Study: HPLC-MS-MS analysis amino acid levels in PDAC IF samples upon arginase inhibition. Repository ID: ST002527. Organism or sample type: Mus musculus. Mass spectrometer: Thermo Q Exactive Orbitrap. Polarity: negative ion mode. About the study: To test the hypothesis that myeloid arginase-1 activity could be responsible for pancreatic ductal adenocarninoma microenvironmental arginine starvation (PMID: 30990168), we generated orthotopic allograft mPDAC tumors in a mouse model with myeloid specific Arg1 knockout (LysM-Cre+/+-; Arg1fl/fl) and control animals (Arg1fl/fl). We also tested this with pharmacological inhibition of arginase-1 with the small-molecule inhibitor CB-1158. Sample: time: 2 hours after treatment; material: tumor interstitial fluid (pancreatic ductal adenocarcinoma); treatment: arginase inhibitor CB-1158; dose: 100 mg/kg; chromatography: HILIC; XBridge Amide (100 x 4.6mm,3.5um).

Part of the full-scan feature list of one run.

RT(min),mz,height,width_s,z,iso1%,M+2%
6.53,287.0021,5.6e4,16,-,-,-
6.53,218.0307,4.6e4,17,-,-,-
6.53,68.9982,4.4e4,9,-,-,-
6.53,121.0392,4.2e4,33,-,-,-
6.53,208.9512,4.1e4,17,-,-,-
6.53,165.0921,3.8e4,17,-,-,-
6.53,297.0467,3.4e4,7,-,-,-
6.53,247.0037,2.8e4,6,-,-,-
6.55,365.0368,4.9e5,13,1,13,-
6.55,208.9963,1.8e5,36,-,-,-
6.55,270.9862,1.4e5,13,-,-,-
6.55,173.0170,1.3e5,19,-,-,-
6.55,253.0312,1.1e5,19,-,-,-
6.55,250.0568,1.0e5,16,-,-,-
6.55,208.9061,4.3e4,16,-,-,-
6.55,381.0789,4.3e4,7,-,-,-
6.55,229.0053,4.2e4,15,-,-,-
6.55,172.9416,3.9e4,10,-,-,-
6.55,210.9932,3.6e4,29,-,-,-
6.55,257.2396,3.5e4,17,-,-,-
6.55,229.0192,2.7e4,7,-,-,-
6.57,364.0526,3.4e5,16,1,13,-
6.57,137.0245,1.9e5,15,-,-,-
6.57,196.9859,1.9e5,12,-,-,-
6.57,235.9968,1.6e5,15,-,-,-
6.57,251.0409,1.5e5,17,-,-,-
6.57,158.1188,1.4e5,9,-,-,-
6.57,382.0632,1.1e5,13,-,-,-
6.57,255.0122,8.2e4,12,-,-,-
6.57,237.9938,6.3e4,19,-,-,-
6.57,231.0443,6.2e4,13,-,-,-
6.57,209.0025,5.5e4,30,-,-,-
6.57,373.0783,5.4e4,9,-,-,-
6.57,129.0244,5.4e4,12,-,-,-
6.57,94.0298,5.0e4,23,-,-,-
6.57,99.0452,4.6e4,10,-,-,-
6.57,352.9897,4.6e4,9,-,-,-
6.57,129.0145,4.5e4,17,-,-,-
6.57,185.0569,3.7e4,7,-,-,-
6.60,190.0545,4.5e5,12,-,-,-
6.60,102.0196,4.1e5,19,-,-,-
6.60,175.0249,1.3e5,17,-,-,-
6.60,364.0700,8.6e4,10,-,-,-
6.60,382.0820,8.5e4,10,-,-,-
6.60,181.0121,7.5e4,12,-,-,-
6.60,226.8668,7.1e4,12,-,-,-
6.60,141.0216,6.8e4,26,-,-,-
6.60,118.0147,6.0e4,16,-,-,-
6.60,193.0718,4.0e4,7,-,-,-
6.60,172.9232,4.0e4,16,-,-,-
6.60,142.0413,3.3e4,23,-,-,-
6.62,151.0613,6.6e5,12,1,6,-
6.62,181.0508,2.5e5,12,-,-,-
6.62,204.1006,1.8e5,9,-,-,-
6.62,130.0147,1.0e5,26,-,-,-
6.62,127.8974,9.1e4,33,-,-,-
6.62,113.0357,9.1e4,24,-,-,-
6.62,141.0109,8.6e4,20,-,-,-
6.62,94.9807,6.8e4,56,-,-,-
6.62,355.0674,6.0e4,10,-,-,-
6.62,148.0439,5.9e4,49,-,-,-
6.62,115.0595,4.6e4,76,-,-,-
6.62,291.0360,2.9e4,12,-,-,-
6.62,352.0473,2.7e4,7,-,-,-
6.62,119.0394,2.6e4,12,-,-,-
6.65,177.0406,2.6e5,23,-,-,-
6.65,245.0303,1.9e5,10,-,-,-
6.65,201.1133,1.7e5,9,-,-,-
6.65,207.0511,8.9e4,26,-,-,-
6.65,220.9959,8.5e4,44,-,-,-
6.65,191.0734,7.8e4,6,-,-,-
6.65,262.0567,7.2e4,10,-,-,-
6.65,156.9837,7.1e4,7,-,-,-
6.65,366.0508,6.9e4,16,-,-,-
6.65,92.0477,6.7e4,50,-,-,-
6.65,305.0128,5.3e4,13,-,-,-
6.65,173.0454,4.3e4,15,-,-,-
6.65,226.0218,3.4e4,9,-,-,-
6.65,112.9993,2.8e4,10,-,-,-
6.65,173.1183,2.5e4,17,-,-,-
6.67,263.0406,3.5e5,17,-,-,-
6.67,267.1085,3.1e5,10,1,9,-
6.67,314.9801,2.2e5,37,1,12,-
6.67,299.0066,2.0e5,19,-,-,-
6.67,176.0388,1.8e5,10,-,-,-
6.67,393.2782,1.8e5,6,-,-,-
6.67,114.9363,1.5e5,32,-,-,-
6.67,167.8777,1.5e5,30,-,-,-
6.67,238.9939,1.4e5,17,-,-,-
6.67,238.0489,1.3e5,7,-,-,-
6.67,235.9736,1.1e5,26,-,-,-
6.67,348.0399,9.3e4,20,-,-,-
6.67,159.0300,7.7e4,22,-,-,-
6.67,86.0000,7.4e4,27,-,-,-
6.67,280.0673,6.9e4,12,-,-,-
6.67,174.9926,5.8e4,22,-,-,-
6.67,202.9874,5.2e4,20,-,-,-
6.67,412.9574,4.4e4,12,-,-,-
6.67,140.9712,4.2e4,16,-,-,-
6.67,320.9972,4.2e4,17,-,-,-
6.67,139.0513,4.1e4,91,-,-,-
6.67,199.0590,4.1e4,6,-,-,-
6.67,321.0832,4.0e4,9,-,-,-
6.67,350.0555,3.6e4,7,-,-,-
6.67,277.1809,3.2e4,16,-,-,-
6.67,89.0296,3.1e4,10,-,-,-
6.67,233.1550,2.9e4,26,-,-,-
6.70,201.0257,7.1e5,24,1,10,14
6.70,326.1109,4.2e5,10,-,-,-
6.70,134.0474,3.9e5,13,1,10,-
6.70,302.0662,3.6e5,11,1,15,28
6.70,281.0514,2.3e5,20,1,11,-
6.70,245.0126,2.0e5,10,-,-,-
6.70,195.0874,1.5e5,14,-,-,-
6.70,311.0524,1.5e5,9,-,-,-
6.70,151.0403,1.2e5,11,-,-,-
6.70,169.8777,1.2e5,32,-,-,-
6.70,266.0895,1.0e5,7,-,-,-
6.70,202.0723,8.5e4,10,-,-,-
6.70,320.0448,8.3e4,7,-,-,-
6.70,329.0629,6.9e4,7,-,-,-
6.70,138.0561,5.9e4,14,-,-,-
6.70,208.8715,5.8e4,19,-,-,-
6.70,374.9927,5.8e4,17,-,-,-
6.70,140.9536,5.7e4,14,-,-,-
6.70,171.8744,4.9e4,13,-,-,-
6.70,192.0337,4.8e4,16,-,-,-
6.70,148.0615,4.4e4,11,-,-,-
6.70,171.0430,4.0e4,7,-,-,-
6.70,180.0416,3.1e4,14,-,-,-
6.72,146.0282,2.2e5,10,-,-,-
6.72,223.0201,2.1e5,14,-,-,-
6.72,127.0014,2.0e5,20,-,-,-
6.72,234.9759,1.1e5,57,-,-,-
6.72,147.0664,9.8e4,19,-,-,-
6.72,134.9716,6.8e4,7,-,-,-
6.72,315.0116,6.7e4,6,-,-,-
6.72,396.9837,5.1e4,33,-,-,-
6.72,338.0556,5.0e4,7,-,-,-
6.72,283.0286,4.4e4,9,-,-,-
6.72,169.0620,4.0e4,10,-,-,-
6.72,138.9876,3.3e4,13,-,-,-
6.72,156.0053,3.3e4,25,-,-,-
6.72,352.9455,3.2e4,13,-,-,-
6.74,303.0835,3.2e5,8,-,-,-
6.74,295.0671,2.9e5,4,-,-,-
6.74,277.0567,2.8e5,4,-,-,-
6.74,217.0342,2.5e5,7,-,-,-
6.74,233.0082,2.2e5,7,-,-,-
6.74,208.9642,1.4e5,7,-,-,-
6.74,306.0580,1.1e5,7,-,-,-
6.74,203.0497,9.9e4,14,-,-,-
6.74,110.0248,8.0e4,32,-,-,-
6.74,187.0015,6.0e4,17,-,-,-
6.74,93.0458,5.9e4,10,-,-,-
6.74,150.0353,5.0e4,6,-,-,-
6.74,293.0205,4.1e4,6,-,-,-
6.74,124.0017,3.9e4,8,-,-,-
6.74,127.0514,2.7e4,27,-,-,-
6.77,136.0284,3.5e5,8,-,-,-
6.77,192.9899,1.8e5,7,-,-,-
6.77,196.0286,1.3e5,11,-,-,-
6.77,171.0276,9.5e4,16,-,-,-
6.77,321.1476,8.8e4,11,-,-,-
6.77,210.9612,7.3e4,7,-,-,-
6.77,195.0526,3.5e4,6,-,-,-
6.79,132.9465,4.5e5,25,-,-,-
6.79,258.9917,1.5e5,8,-,-,-
6.79,175.0014,8.6e4,17,-,-,-
6.79,266.9222,4.9e4,6,-,-,-
6.79,161.0821,4.1e4,12,-,-,-
6.79,222.0773,3.6e4,7,-,-,-
6.79,271.2278,3.2e4,10,-,-,-
6.79,105.0015,2.8e4,9,-,-,-
6.81,171.0081,8.5e5,7,-,-,-
6.81,116.9725,7.3e5,23,-,-,-
6.81,96.9697,5.7e5,7,-,-,-
6.81,135.8948,5.2e5,6,-,-,-
6.81,173.0058,3.9e5,8,-,-,-
6.81,160.8422,3.5e5,7,-,-,-
6.81,162.8393,2.9e5,6,-,-,-
6.81,245.0070,2.4e5,7,-,-,-
6.81,118.9696,2.2e5,24,-,-,-
6.81,132.9004,2.1e5,6,-,-,-
6.81,165.0195,2.1e5,6,-,-,-
6.81,194.9557,2.0e5,10,-,-,-
6.81,255.8223,1.6e5,4,-,-,-
6.81,150.8868,1.5e5,6,-,-,-
6.81,152.8838,1.4e5,6,-,-,-
6.81,166.8607,1.3e5,6,-,-,-
6.81,257.8192,1.2e5,4,-,-,-
6.81,168.8579,1.1e5,6,-,-,-
6.81,184.8318,1.0e5,7,-,-,-
6.81,182.8346,1.0e5,6,-,-,-
6.81,247.0041,8.7e4,6,-,-,-
6.81,119.9470,8.1e4,13,-,-,-
6.81,178.0180,8.0e4,11,-,-,-
6.81,273.0076,6.1e4,8,-,-,-
6.81,154.0577,5.7e4,45,-,-,-
6.81,229.1240,5.4e4,7,-,-,-
